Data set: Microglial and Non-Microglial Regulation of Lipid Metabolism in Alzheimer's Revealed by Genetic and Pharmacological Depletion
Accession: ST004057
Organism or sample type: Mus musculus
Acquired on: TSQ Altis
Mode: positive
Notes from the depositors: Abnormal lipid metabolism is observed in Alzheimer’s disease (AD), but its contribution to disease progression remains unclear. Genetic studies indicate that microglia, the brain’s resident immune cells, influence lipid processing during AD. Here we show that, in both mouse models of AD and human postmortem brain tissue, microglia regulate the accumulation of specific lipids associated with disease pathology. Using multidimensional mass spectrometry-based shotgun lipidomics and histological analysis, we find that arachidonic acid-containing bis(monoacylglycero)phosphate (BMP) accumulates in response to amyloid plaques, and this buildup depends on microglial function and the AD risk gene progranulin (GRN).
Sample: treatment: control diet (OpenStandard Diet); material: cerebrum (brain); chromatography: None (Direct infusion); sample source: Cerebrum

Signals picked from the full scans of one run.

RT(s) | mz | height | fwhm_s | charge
375 | 749.4 | 4.7e5 | 14 | -
375 | 872.4 | 2.5e5 | 31 | -
375 | 690.6 | 1.9e5 | 5 | -
375 | 923.7 | 1.7e5 | 32 | -
375 | 928.2 | 1.6e5 | 4 | -
376 | 947.8 | 1.9e5 | 46 | 1
376 | 968.9 | 1.9e5 | 18 | -
376 | 702.4 | 1.8e5 | 24 | -
377 | 720.5 | 2.1e5 | 29 | -
377 | 897.1 | 2.0e5 | 6 | -
377 | 920.0 | 1.6e5 | 31 | -
377 | 971.9 | 1.6e5 | 28 | -
378 | 715.6 | 2.1e5 | 13 | -
378 | 875.8 | 1.8e5 | 6 | -
378 | 946.5 | 1.8e5 | 18 | -
378 | 667.7 | 1.7e5 | 13 | -
378 | 874.2 | 1.6e5 | 18 | -
378 | 826.1 | 3.1e5 | 12 | -
378 | 708.0 | 2.1e5 | 10 | -
378 | 968.2 | 1.7e5 | 14 | -
379 | 862.6 | 2.5e5 | 70 | -
379 | 883.7 | 2.2e5 | 8 | -
379 | 903.3 | 1.8e5 | 15 | -
379 | 894.5 | 1.6e5 | 11 | -
380 | 843.9 | 2.9e5 | 5 | -
380 | 869.5 | 2.1e5 | 6 | -
380 | 726.0 | 1.9e5 | 8 | -
380 | 889.6 | 1.8e5 | 18 | -
380 | 910.7 | 1.8e5 | 26 | -
380 | 907.8 | 1.7e5 | 57 | -
380 | 714.6 | 1.7e5 | 30 | -
380 | 981.0 | 1.6e5 | 14 | -
381 | 699.1 | 2.7e5 | 10 | -
381 | 867.0 | 2.1e5 | 11 | -
381 | 898.1 | 2.0e5 | 11 | -
381 | 729.0 | 2.0e5 | 13 | -
381 | 686.1 | 1.6e5 | 7 | -
382 | 669.2 | 2.8e5 | 5 | -
382 | 992.7 | 1.9e5 | 27 | -
382 | 942.6 | 1.9e5 | 50 | -
382 | 883.2 | 1.8e5 | 21 | -
382 | 655.1 | 1.8e5 | 21 | -
382 | 876.2 | 1.7e5 | 3 | 1
382 | 691.6 | 1.7e5 | 9 | -
382 | 957.4 | 1.6e5 | 30 | -
382 | 651.9 | 1.6e5 | 10 | -
382 | 967.6 | 1.6e5 | 21 | -
383 | 729.5 | 2.2e5 | 31 | -
383 | 638.6 | 1.8e5 | 29 | -
384 | 711.0 | 5.0e5 | 18 | -
384 | 778.9 | 4.9e5 | 7 | -
384 | 729.8 | 1.9e5 | 5 | -
384 | 922.1 | 1.6e5 | 12 | -
384 | 987.2 | 1.6e5 | 29 | -
386 | 899.5 | 3.7e5 | 343 | -
386 | 891.7 | 2.7e5 | 34 | -
386 | 861.2 | 1.9e5 | 20 | -
386 | 964.8 | 1.7e5 | 4 | -
386 | 666.7 | 1.6e5 | 10 | -
386 | 633.9 | 1.6e5 | 9 | -
386 | 714.3 | 1.6e5 | 21 | -
386 | 778.2 | 6.5e5 | 10 | -
386 | 941.0 | 1.7e5 | 6 | -
387 | 713.2 | 1.8e5 | 6 | -
387 | 906.1 | 1.7e5 | 6 | -
387 | 676.8 | 1.7e5 | 15 | -
388 | 858.9 | 2.2e5 | 12 | -
388 | 677.9 | 1.9e5 | 10 | -
388 | 891.0 | 1.9e5 | 30 | -
388 | 927.9 | 1.6e5 | 20 | -
388 | 744.1 | 1.6e5 | 6 | -
389 | 846.2 | 2.3e5 | 11 | -
389 | 928.8 | 2.0e5 | 23 | -
389 | 984.5 | 1.9e5 | 60 | -
389 | 933.6 | 1.9e5 | 14 | -
389 | 867.1 | 1.8e5 | 6 | -
389 | 625.3 | 1.7e5 | 35 | -
389 | 707.1 | 1.6e5 | 5 | -
389 | 660.4 | 1.6e5 | 13 | -
390 | 746.2 | 5.5e5 | 5 | -
390 | 709.5 | 3.6e5 | 59 | -
390 | 863.5 | 2.4e5 | 34 | -
390 | 712.0 | 2.1e5 | 6 | -
390 | 667.3 | 1.9e5 | 38 | -
390 | 883.5 | 1.9e5 | 26 | -
390 | 686.9 | 1.9e5 | 29 | -
390 | 966.2 | 1.6e5 | 32 | -
390 | 631.7 | 2.5e5 | 18 | -
390 | 879.7 | 2.2e5 | 30 | -
390 | 629.7 | 2.1e5 | 16 | -
390 | 894.0 | 1.8e5 | 12 | -
390 | 939.8 | 1.8e5 | 21 | -
390 | 942.3 | 1.7e5 | 35 | -
391 | 973.7 | 1.9e5 | 15 | -
391 | 990.3 | 1.7e5 | 14 | -
391 | 702.9 | 1.7e5 | 19 | -
392 | 675.3 | 5.1e5 | 337 | -
392 | 727.2 | 2.5e5 | 6 | -
392 | 896.9 | 2.2e5 | 6 | -
392 | 920.8 | 1.7e5 | 38 | -
392 | 937.2 | 1.7e5 | 14 | 1
392 | 671.3 | 1.6e5 | 11 | -
393 | 946.3 | 1.9e5 | 9 | -
393 | 957.7 | 1.7e5 | 22 | 1
393 | 901.1 | 1.7e5 | 6 | -
393 | 609.6 | 1.6e5 | 26 | -
393 | 995.9 | 1.6e5 | 30 | -
394 | 744.7 | 2.8e5 | 42 | -
394 | 914.0 | 2.7e5 | 10 | -
394 | 721.0 | 1.8e5 | 12 | -
394 | 875.6 | 1.6e5 | 11 | -
394 | 991.5 | 1.6e5 | 47 | -
394 | 982.9 | 1.6e5 | 16 | -
394 | 710.2 | 5.2e5 | 7 | -
394 | 708.7 | 3.3e5 | 5 | -
394 | 726.1 | 2.4e5 | 8 | -
394 | 668.9 | 1.9e5 | 12 | -
394 | 714.7 | 1.8e5 | 22 | -
394 | 869.0 | 1.8e5 | 6 | -
395 | 825.1 | 2.2e5 | 13 | -
395 | 902.4 | 2.0e5 | 25 | -
395 | 878.2 | 1.8e5 | 19 | -
395 | 989.7 | 1.8e5 | 10 | -
395 | 996.6 | 1.7e5 | 16 | -
395 | 639.5 | 1.6e5 | 20 | -
396 | 621.3 | 2.1e5 | 38 | -
396 | 719.7 | 2.0e5 | 33 | -
396 | 601.3 | 2.0e5 | 58 | -
396 | 615.4 | 2.0e5 | 18 | -
396 | 943.0 | 1.7e5 | 23 | -
396 | 959.9 | 1.7e5 | 10 | -
396 | 610.2 | 1.6e5 | 6 | -
397 | 778.3 | 7.6e5 | 5 | -
397 | 857.0 | 2.1e5 | 5 | -
397 | 715.7 | 1.8e5 | 15 | -
397 | 624.0 | 1.7e5 | 10 | -
398 | 828.6 | 3.9e5 | 38 | -
398 | 618.8 | 1.7e5 | 26 | -
398 | 930.2 | 1.7e5 | 15 | -
398 | 728.0 | 2.2e5 | 5 | -
398 | 946.8 | 2.2e5 | 51 | -
398 | 908.4 | 2.0e5 | 26 | -
398 | 932.6 | 1.8e5 | 17 | -
398 | 935.1 | 1.8e5 | 14 | -
398 | 910.5 | 1.8e5 | 27 | -
398 | 861.1 | 1.6e5 | 17 | -
398 | 919.3 | 1.6e5 | 42 | -
399 | 718.2 | 2.3e5 | 13 | -
399 | 603.2 | 1.8e5 | 6 | -
399 | 887.7 | 1.7e5 | 8 | -
399 | 613.4 | 1.6e5 | 19 | -
399 | 720.0 | 1.6e5 | 6 | -
399 | 912.3 | 1.6e5 | 18 | -
400 | 645.3 | 1.7e5 | 6 | -
400 | 646.9 | 1.7e5 | 14 | -
401 | 855.8 | 2.5e5 | 6 | -
401 | 611.4 | 2.0e5 | 14 | -
401 | 871.8 | 1.8e5 | 6 | -
402 | 748.9 | 5.4e5 | 22 | -
402 | 824.4 | 3.2e5 | 10 | -
402 | 911.2 | 1.6e5 | 5 | -
403 | 777.3 | 6.8e5 | 10 | -
403 | 828.2 | 3.1e5 | 9 | -
403 | 744.4 | 2.5e5 | 12 | -
405 | 914.0 | 2.8e5 | 8 | 1
405 | 825.9 | 2.4e5 | 4 | -
405 | 882.3 | 1.8e5 | 8 | -
405 | 869.4 | 1.7e5 | 9 | -
406 | 778.9 | 5.1e5 | 14 | -
406 | 874.6 | 1.8e5 | 10 | -
406 | 891.1 | 1.8e5 | 14 | -
406 | 968.2 | 1.7e5 | 11 | -
406 | 939.2 | 1.6e5 | 20 | -
406 | 750.3 | 5.3e5 | 30 | -
406 | 863.7 | 2.3e5 | 5 | -
406 | 745.2 | 1.9e5 | 13 | -
406 | 858.9 | 1.9e5 | 12 | -
406 | 640.4 | 1.6e5 | 10 | -
406 | 948.7 | 1.6e5 | 18 | -
407 | 716.4 | 1.9e5 | 64 | -
408 | 873.5 | 1.9e5 | 55 | -
408 | 905.0 | 1.6e5 | 9 | -
409 | 707.7 | 1.9e5 | 7 | -
409 | 995.6 | 1.7e5 | 12 | -
409 | 638.8 | 1.7e5 | 6 | -
409 | 704.1 | 1.6e5 | 23 | -
410 | 831.1 | 1.7e5 | 5 | -
410 | 858.3 | 2.0e5 | 18 | -
410 | 879.4 | 1.9e5 | 8 | -
410 | 895.3 | 1.8e5 | 22 | -
411 | 922.2 | 1.6e5 | 13 | -
412 | 718.5 | 2.1e5 | 10 | -
412 | 870.3 | 2.1e5 | 12 | -
412 | 601.7 | 1.7e5 | 17 | -
412 | 621.1 | 1.7e5 | 17 | -
413 | 846.2 | 3.2e5 | 9 | 1
413 | 711.8 | 2.4e5 | 12 | -
413 | 912.3 | 1.6e5 | 5 | -
414 | 628.8 | 1.6e5 | 5 | -
415 | 746.8 | 6.6e5 | 6 | -
